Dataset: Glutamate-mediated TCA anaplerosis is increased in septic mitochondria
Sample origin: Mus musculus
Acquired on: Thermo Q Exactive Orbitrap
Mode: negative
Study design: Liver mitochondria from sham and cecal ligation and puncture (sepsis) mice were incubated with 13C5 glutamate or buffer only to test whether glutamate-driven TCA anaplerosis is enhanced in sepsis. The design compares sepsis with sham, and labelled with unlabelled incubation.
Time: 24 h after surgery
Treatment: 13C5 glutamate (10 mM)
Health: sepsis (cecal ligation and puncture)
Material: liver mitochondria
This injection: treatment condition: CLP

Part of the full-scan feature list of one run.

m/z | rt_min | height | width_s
152.996 | 30.39 | 3.8e5 | 6
529.307 | 30.39 | 2.9e5 | 5
326.189 | 30.40 | 5.0e6 | 9
428.351 | 30.40 | 2.6e5 | 10
430.367 | 30.41 | 5.7e5 | 10
257.213 | 30.41 | 4.7e5 | 10
496.414 | 30.41 | 3.1e5 | 7
425.308 | 30.41 | 3.0e5 | 18
425.376 | 30.42 | 3.8e5 | 8
312.219 | 30.42 | 3.1e5 | 7
589.278 | 30.44 | 4.1e5 | 6
558.285 | 30.44 | 2.8e5 | 7
395.261 | 30.45 | 2.7e5 | 6
531.275 | 30.47 | 5.1e6 | 5
362.256 | 30.47 | 2.8e6 | 7
281.174 | 30.47 | 8.3e5 | 6
337.185 | 30.47 | 7.0e5 | 21
473.398 | 30.47 | 5.4e5 | 14
391.273 | 30.47 | 4.0e5 | 6
429.335 | 30.47 | 3.3e5 | 8
507.291 | 30.47 | 2.2e5 | 4
213.187 | 30.48 | 8.3e5 | 10
497.296 | 30.48 | 3.2e5 | 5
338.212 | 30.48 | 2.3e5 | 4
441.314 | 30.48 | 2.1e5 | 10
297.244 | 30.50 | 2.1e6 | 12
149.010 | 30.50 | 5.3e5 | 6
408.192 | 30.50 | 3.1e5 | 6
432.223 | 30.51 | 4.7e6 | 6
165.041 | 30.51 | 1.2e6 | 6
321.221 | 30.51 | 4.3e5 | 6
183.012 | 30.51 | 4.0e5 | 7
371.293 | 30.51 | 3.5e5 | 7
346.251 | 30.52 | 9.1e5 | 6
386.238 | 30.52 | 5.5e5 | 5
265.182 | 30.52 | 3.1e5 | 7
449.353 | 30.52 | 3.0e5 | 14
407.189 | 30.53 | 1.1e6 | 7
325.175 | 30.55 | 1.0e6 | 7
325.177 | 30.55 | 7.8e5 | 7
434.239 | 30.55 | 5.1e5 | 5
397.356 | 30.55 | 4.0e5 | 6
457.378 | 30.55 | 3.1e5 | 6
455.423 | 30.56 | 7.0e5 | 16
338.271 | 30.56 | 4.5e5 | 7
410.238 | 30.56 | 2.4e5 | 5
413.376 | 30.57 | 3.4e6 | 7
271.229 | 30.57 | 2.0e6 | 6
478.403 | 30.58 | 3.4e5 | 6
637.543 | 30.59 | 8.3e5 | 10
538.424 | 30.59 | 3.3e5 | 6
514.380 | 30.59 | 2.2e5 | 6
353.175 | 30.60 | 1.2e6 | 6
645.306 | 30.60 | 6.6e5 | 5
541.399 | 30.61 | 2.2e5 | 5
237.187 | 30.62 | 1.8e6 | 5
281.238 | 30.62 | 5.6e5 | 10
695.631 | 30.63 | 2.7e5 | 7
802.596 | 30.63 | 2.6e5 | 17
776.580 | 30.63 | 2.6e5 | 13
335.258 | 30.63 | 2.4e5 | 22
344.245 | 30.64 | 2.0e6 | 7
566.481 | 30.64 | 7.7e5 | 7
479.299 | 30.64 | 6.2e5 | 77
339.328 | 30.64 | 2.2e5 | 57
364.256 | 30.65 | 1.3e6 | 17
445.256 | 30.65 | 5.8e5 | 20
983.809 | 30.65 | 2.7e5 | 14
168.176 | 30.66 | 3.3e5 | 6
295.229 | 30.67 | 2.4e6 | 9
284.224 | 30.67 | 1.5e6 | 8
272.224 | 30.67 | 1.3e6 | 6
319.229 | 30.67 | 1.1e6 | 8
570.286 | 30.67 | 6.8e5 | 5
70.314 | 30.67 | 4.8e5 | 14
728.613 | 30.67 | 3.8e5 | 14
443.387 | 30.67 | 3.2e5 | 8
354.227 | 30.67 | 2.7e5 | 5
196.171 | 30.67 | 2.5e5 | 7
563.506 | 30.68 | 4.5e6 | 9
478.296 | 30.68 | 2.4e6 | 77
613.525 | 30.68 | 1.6e6 | 16
627.540 | 30.68 | 5.9e5 | 16
282.245 | 30.68 | 4.0e5 | 13
800.580 | 30.68 | 2.8e5 | 146
317.226 | 30.68 | 2.5e5 | 9
366.227 | 30.69 | 3.0e5 | 19
429.335 | 30.69 | 2.9e5 | 7
281.242 | 30.70 | 1.9e6 | 13
585.488 | 30.70 | 1.3e6 | 12
349.237 | 30.71 | 2.6e5 | 18
344.281 | 30.72 | 2.8e5 | 6
727.610 | 30.73 | 7.1e5 | 16
628.544 | 30.73 | 3.0e5 | 13
569.481 | 30.73 | 4.8e6 | 6
125.097 | 30.73 | 3.6e6 | 7
281.260 | 30.73 | 1.1e6 | 9
323.201 | 30.73 | 1.0e6 | 6
557.291 | 30.73 | 9.3e5 | 5
281.262 | 30.73 | 5.4e5 | 10
143.108 | 30.73 | 4.2e5 | 10
203.130 | 30.74 | 1.0e6 | 7
347.245 | 30.74 | 8.7e5 | 6
546.286 | 30.75 | 4.9e5 | 6
343.229 | 30.76 | 5.5e5 | 10
483.275 | 30.77 | 6.1e5 | 5
397.309 | 30.77 | 2.1e5 | 8
291.198 | 30.79 | 3.0e5 | 6
337.287 | 30.79 | 2.5e5 | 9
269.213 | 30.80 | 4.0e6 | 5
327.255 | 30.81 | 3.4e5 | 6
550.461 | 30.81 | 2.8e5 | 6
297.244 | 30.83 | 3.0e6 | 12
533.290 | 30.83 | 1.4e6 | 6
413.376 | 30.84 | 3.0e6 | 7
357.313 | 30.84 | 2.4e5 | 33
337.207 | 30.86 | 1.7e6 | 5
457.403 | 30.87 | 1.2e6 | 14
362.238 | 30.87 | 4.4e5 | 6
679.637 | 30.87 | 2.2e5 | 10
571.291 | 30.88 | 2.5e6 | 5
301.161 | 30.88 | 7.1e5 | 6
570.286 | 30.88 | 3.4e5 | 6
371.293 | 30.89 | 2.6e5 | 8
621.306 | 30.90 | 7.9e5 | 6
205.160 | 30.91 | 4.8e6 | 3
597.306 | 30.91 | 6.3e5 | 5
319.229 | 30.91 | 4.5e5 | 8
337.312 | 30.92 | 1.8e6 | 31
249.187 | 30.93 | 1.7e6 | 6
225.187 | 30.95 | 4.3e6 | 2
422.329 | 30.95 | 2.5e6 | 24
496.270 | 30.96 | 1.2e6 | 6
557.291 | 30.96 | 8.7e5 | 5
225.187 | 30.98 | 4.9e6 | 5
299.260 | 30.98 | 1.7e6 | 11
522.286 | 30.98 | 5.0e5 | 6
386.238 | 30.98 | 3.7e5 | 5
355.265 | 31.00 | 7.8e5 | 11
150.002 | 31.00 | 5.3e5 | 8
299.235 | 31.00 | 1.5e6 | 6
421.205 | 31.00 | 6.2e5 | 8
674.184 | 31.00 | 4.7e5 | 10
440.388 | 31.00 | 2.9e5 | 7
413.376 | 31.01 | 2.3e6 | 13
483.275 | 31.01 | 2.2e6 | 5
434.239 | 31.01 | 9.0e5 | 5
212.166 | 31.01 | 4.9e5 | 8
415.356 | 31.02 | 1.7e6 | 10
213.187 | 31.02 | 1.2e6 | 9
240.234 | 31.02 | 5.8e5 | 8
428.282 | 31.02 | 3.7e5 | 6
272.224 | 31.02 | 3.3e5 | 7
339.190 | 31.03 | 4.0e5 | 8
591.293 | 31.03 | 3.4e5 | 6
583.383 | 31.04 | 2.8e5 | 122
468.285 | 31.05 | 3.6e5 | 5
405.289 | 31.07 | 5.1e6 | 6
441.266 | 31.07 | 4.4e5 | 5
332.272 | 31.07 | 2.5e5 | 37
335.246 | 31.08 | 2.3e6 | 6
381.233 | 31.08 | 9.1e5 | 5
455.330 | 31.09 | 2.1e6 | 8
401.133 | 31.09 | 5.3e5 | 8
142.124 | 31.09 | 3.4e5 | 6
647.322 | 31.09 | 2.4e5 | 5
461.154 | 31.09 | 2.2e5 | 7
554.529 | 31.12 | 3.2e5 | 12
277.182 | 31.12 | 2.2e5 | 6
599.361 | 31.13 | 5.2e5 | 6
478.392 | 31.13 | 4.3e5 | 69
597.306 | 31.14 | 1.1e6 | 5
388.254 | 31.15 | 3.4e5 | 5
443.387 | 31.15 | 2.3e5 | 8
323.170 | 31.17 | 3.7e5 | 7
572.301 | 31.17 | 2.9e5 | 6
345.245 | 31.19 | 1.7e6 | 6
269.261 | 31.20 | 1.1e6 | 8
582.380 | 31.20 | 8.5e5 | 128
428.351 | 31.22 | 6.6e5 | 8
368.330 | 31.22 | 5.1e5 | 8
425.259 | 31.22 | 3.1e5 | 6
415.308 | 31.23 | 5.0e6 | 12
269.250 | 31.23 | 1.7e6 | 21
213.187 | 31.24 | 2.8e6 | 7
559.306 | 31.24 | 4.0e5 | 6
367.233 | 31.24 | 3.8e5 | 15
391.264 | 31.24 | 2.2e5 | 13
220.148 | 31.25 | 4.9e5 | 7
321.245 | 31.28 | 6.8e5 | 6
526.461 | 31.28 | 5.1e5 | 18
301.167 | 31.28 | 2.9e5 | 7
316.148 | 31.30 | 3.1e5 | 11
417.212 | 31.31 | 4.5e5 | 16
295.229 | 31.33 | 6.3e5 | 7
346.251 | 31.33 | 2.7e5 | 6
299.271 | 31.33 | 2.2e5 | 11
415.356 | 31.33 | 2.2e6 | 9
417.335 | 31.34 | 8.7e5 | 9
225.198 | 31.34 | 2.2e5 | 12
